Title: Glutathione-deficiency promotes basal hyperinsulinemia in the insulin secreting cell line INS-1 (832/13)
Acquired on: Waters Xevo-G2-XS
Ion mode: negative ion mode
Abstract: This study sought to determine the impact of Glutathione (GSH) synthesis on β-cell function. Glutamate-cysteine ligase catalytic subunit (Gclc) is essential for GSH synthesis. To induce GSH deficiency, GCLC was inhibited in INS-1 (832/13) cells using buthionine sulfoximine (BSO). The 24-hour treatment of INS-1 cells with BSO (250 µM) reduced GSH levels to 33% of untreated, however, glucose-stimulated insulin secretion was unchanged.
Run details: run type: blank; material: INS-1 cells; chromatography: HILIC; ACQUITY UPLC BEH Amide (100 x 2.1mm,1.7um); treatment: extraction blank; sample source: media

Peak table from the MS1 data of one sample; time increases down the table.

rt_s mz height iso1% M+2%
136 349.084 3.6e3 - -
136 256.237 1.0e4 - -
136 307.113 7.6e3 - -
137 236.989 1.9e4 22 -
137 231.976 6.7e3 - -
138 234.920 7.6e3 17 -
138 818.593 3.2e3 53 -
138 258.961 4.4e3 - -
139 341.269 1.2e4 21 -
139 217.004 7.0e3 - -
139 278.937 6.6e3 - -
139 363.251 4.3e3 - -
139 316.929 3.3e3 - -
139 265.049 2.4e4 10 -
140 176.979 8.4e3 - -
140 143.070 3.3e3 - -
140 262.088 1.1e4 - -
140 274.879 3.6e3 - -
141 235.077 1.1e4 - -
141 222.977 5.4e3 - -
141 345.087 4.3e3 - -
141 242.104 4.1e3 - -
141 122.071 3.9e3 - -
141 159.013 3.3e3 - -
142 234.923 7.8e3 - -
142 221.031 6.9e3 - -
142 254.905 1.6e4 - -
142 142.050 1.1e4 - -
142 218.975 3.9e3 - -
143 231.976 7.3e3 - -
143 98.060 5.5e3 - -
144 256.237 8.2e3 - -
145 231.979 7.1e3 - -
145 228.159 8.2e3 - -
145 338.961 4.7e3 - -
146 221.031 6.8e3 - -
146 255.084 3.4e3 - -
146 141.016 1.6e4 - -
147 314.926 9.7e3 - -
147 217.001 7.5e3 - -
